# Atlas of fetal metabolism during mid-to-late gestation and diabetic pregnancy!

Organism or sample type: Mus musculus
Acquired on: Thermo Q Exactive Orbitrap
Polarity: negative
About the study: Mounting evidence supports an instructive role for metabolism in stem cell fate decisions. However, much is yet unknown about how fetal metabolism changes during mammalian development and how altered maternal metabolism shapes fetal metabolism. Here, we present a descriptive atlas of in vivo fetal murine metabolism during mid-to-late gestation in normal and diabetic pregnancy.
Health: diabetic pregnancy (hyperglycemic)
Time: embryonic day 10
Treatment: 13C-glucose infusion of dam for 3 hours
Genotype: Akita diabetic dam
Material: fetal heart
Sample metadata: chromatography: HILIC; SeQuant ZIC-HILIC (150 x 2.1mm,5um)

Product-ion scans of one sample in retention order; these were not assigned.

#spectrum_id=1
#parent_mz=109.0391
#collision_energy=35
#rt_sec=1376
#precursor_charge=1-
65.9968 / 100
75.4756 / 87
105.1260 / 78
70.5058 / 77
66.2815 / 73
85.7642 / 73
76.5741 / 70
81.5980 / 70
69.2280 / 68
//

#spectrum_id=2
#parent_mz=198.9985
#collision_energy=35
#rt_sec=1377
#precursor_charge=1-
128.9953 / 100
68.9942 / 24
58.9924 / 21
146.9860 / 16
154.9585 / 7
78.9574 / 3
135.0435 / 3
130.9905 / 2
//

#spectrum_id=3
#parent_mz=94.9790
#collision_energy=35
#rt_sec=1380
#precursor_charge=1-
76.9684 / 100
94.9790 / 76
//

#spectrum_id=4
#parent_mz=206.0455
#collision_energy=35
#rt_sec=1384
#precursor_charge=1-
166.0528 / 100
79.9556 / 7
188.9379 / 4
56.9943 / 2
//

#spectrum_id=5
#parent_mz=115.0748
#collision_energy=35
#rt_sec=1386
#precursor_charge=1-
71.0123 / 100
115.0749 / 58
71.0485 / 22
68.9943 / 16
59.0125 / 6
//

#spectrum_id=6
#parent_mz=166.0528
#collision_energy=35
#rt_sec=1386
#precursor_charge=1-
166.0527 / 100
79.9557 / 36
68.9942 / 6
122.9658 / 3
80.9636 / 2
140.9765 / 2
79.9354 / 1
//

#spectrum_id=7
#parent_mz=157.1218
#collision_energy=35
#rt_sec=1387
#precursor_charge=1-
157.1219 / 100
90.9698 / 18
113.0592 / 9
113.0957 / 3
83.0445 / 2
76.0344 / 2
55.9580 / 2
//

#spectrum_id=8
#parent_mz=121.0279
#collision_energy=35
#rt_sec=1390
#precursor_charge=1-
121.0279 / 100
94.9914 / 36
93.0331 / 12
108.0203 / 4
86.1202 / 2
58.0572 / 2
//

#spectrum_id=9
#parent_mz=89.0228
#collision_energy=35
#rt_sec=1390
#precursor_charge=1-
89.0229 / 100
71.0125 / 6
59.0123 / 4
86.9126 / 3
//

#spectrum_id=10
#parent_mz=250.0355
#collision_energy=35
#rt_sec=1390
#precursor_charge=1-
166.0528 / 100
79.9557 / 4
//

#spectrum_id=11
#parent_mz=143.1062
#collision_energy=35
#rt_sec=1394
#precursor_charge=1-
143.1060 / 100
99.0439 / 18
78.9988 / 11
134.1009 / 5
99.0805 / 4
//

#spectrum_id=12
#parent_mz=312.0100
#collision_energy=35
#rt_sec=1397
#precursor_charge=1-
166.0528 / 100
79.9557 / 5
//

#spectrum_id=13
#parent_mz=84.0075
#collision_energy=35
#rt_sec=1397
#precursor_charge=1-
60.8486 / 100
65.1452 / 90
50.2953 / 84
//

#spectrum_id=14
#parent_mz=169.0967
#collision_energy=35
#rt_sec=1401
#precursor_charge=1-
169.0966 / 100
71.0122 / 6
125.0955 / 5
142.1224 / 4
82.0281 / 3
152.9917 / 3
//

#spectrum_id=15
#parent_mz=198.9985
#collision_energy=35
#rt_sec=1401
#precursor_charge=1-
128.9953 / 100
68.9942 / 29
58.9924 / 22
146.9859 / 13
181.1333 / 2
//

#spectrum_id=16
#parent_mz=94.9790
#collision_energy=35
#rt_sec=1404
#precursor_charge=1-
76.9685 / 100
94.9790 / 79
//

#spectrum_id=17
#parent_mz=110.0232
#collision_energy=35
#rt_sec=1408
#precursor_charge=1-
67.0172 / 100
65.6140 / 92
72.4991 / 91
54.2463 / 90
51.2504 / 84
//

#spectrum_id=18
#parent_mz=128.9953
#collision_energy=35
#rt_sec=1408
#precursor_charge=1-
128.9952 / 100
58.9924 / 85
68.9942 / 71
85.0281 / 10
99.0807 / 3
//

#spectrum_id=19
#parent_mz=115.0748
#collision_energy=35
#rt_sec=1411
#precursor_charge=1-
71.0123 / 100
115.0748 / 54
71.0487 / 12
68.9943 / 12
64.0421 / 4
//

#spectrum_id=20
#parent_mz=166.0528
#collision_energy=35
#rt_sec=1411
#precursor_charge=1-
166.0527 / 100
79.9557 / 35
68.9942 / 5
80.9635 / 3
122.9655 / 2
140.9764 / 1
//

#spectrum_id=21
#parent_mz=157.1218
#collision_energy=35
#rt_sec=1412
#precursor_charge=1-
157.1219 / 100
113.0593 / 15
90.9698 / 6
53.0503 / 2
//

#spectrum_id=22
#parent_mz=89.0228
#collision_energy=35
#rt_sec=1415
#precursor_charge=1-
89.0228 / 100
59.0124 / 5
73.0102 / 4
71.0125 / 4
57.0558 / 2
//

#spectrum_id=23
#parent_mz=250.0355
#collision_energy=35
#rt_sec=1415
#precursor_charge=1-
166.0528 / 100
79.9555 / 3
//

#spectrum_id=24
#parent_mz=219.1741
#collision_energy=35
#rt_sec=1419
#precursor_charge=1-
219.1742 / 100
133.0642 / 1
//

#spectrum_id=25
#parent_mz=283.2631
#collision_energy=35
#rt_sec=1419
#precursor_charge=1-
283.2632 / 100
166.0531 / 1
//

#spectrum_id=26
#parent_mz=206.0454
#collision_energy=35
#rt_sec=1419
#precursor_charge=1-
166.0528 / 100
79.9555 / 7
188.9381 / 4
//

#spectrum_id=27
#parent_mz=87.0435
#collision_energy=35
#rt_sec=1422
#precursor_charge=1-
87.0436 / 100
67.1562 / 4
73.1143 / 3
54.2883 / 3
79.8309 / 3
57.0851 / 3
57.1958 / 3
53.3159 / 3
//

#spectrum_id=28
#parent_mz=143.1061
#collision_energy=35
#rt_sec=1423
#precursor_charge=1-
143.1061 / 100
99.0433 / 10
78.9983 / 5
132.0773 / 5
99.9244 / 4
73.0281 / 4
//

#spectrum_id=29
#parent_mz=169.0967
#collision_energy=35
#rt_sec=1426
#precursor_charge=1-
169.0966 / 100
71.0121 / 7
125.0952 / 5
142.1222 / 3
140.0709 / 3
68.0129 / 3
//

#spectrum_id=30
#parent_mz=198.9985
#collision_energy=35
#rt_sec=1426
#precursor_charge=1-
128.9953 / 100
68.9942 / 28
58.9924 / 23
146.9861 / 15
//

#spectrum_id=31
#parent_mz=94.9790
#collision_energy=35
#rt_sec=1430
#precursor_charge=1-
76.9684 / 100
94.9790 / 78
//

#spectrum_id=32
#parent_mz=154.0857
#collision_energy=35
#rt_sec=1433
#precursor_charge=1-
154.0859 / 100
127.0748 / 7
111.8415 / 5
126.0175 / 5
//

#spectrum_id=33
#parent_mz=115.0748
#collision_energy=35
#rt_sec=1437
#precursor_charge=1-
71.0123 / 100
115.0749 / 58
71.0486 / 14
68.9941 / 9
//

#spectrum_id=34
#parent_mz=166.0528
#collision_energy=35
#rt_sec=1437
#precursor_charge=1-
166.0527 / 100
79.9557 / 36
68.9942 / 6
80.9636 / 3
122.9661 / 2
140.9765 / 1
//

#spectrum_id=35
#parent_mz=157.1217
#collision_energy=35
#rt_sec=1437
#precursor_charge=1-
157.1218 / 100
113.0593 / 11
54.0350 / 2
105.0318 / 2
//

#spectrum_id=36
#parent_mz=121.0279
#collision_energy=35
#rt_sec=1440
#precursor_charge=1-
121.0279 / 100
93.0329 / 13
94.9916 / 11
108.0202 / 3
//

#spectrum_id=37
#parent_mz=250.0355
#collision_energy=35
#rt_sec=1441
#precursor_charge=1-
166.0528 / 100
79.9559 / 3
//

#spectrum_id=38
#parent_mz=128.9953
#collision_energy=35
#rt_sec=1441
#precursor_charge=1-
128.9952 / 100
68.9942 / 84
58.9923 / 83
85.0276 / 12
85.0642 / 3
110.8530 / 3
//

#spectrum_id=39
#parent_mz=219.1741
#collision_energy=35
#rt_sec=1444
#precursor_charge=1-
219.1743 / 100
219.1386 / 1
219.2589 / 1
219.1154 / 1
219.0771 / 1
219.2205 / 1
//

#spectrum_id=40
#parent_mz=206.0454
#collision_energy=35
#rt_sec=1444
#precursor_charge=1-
166.0528 / 100
79.9556 / 7
166.0322 / 2
//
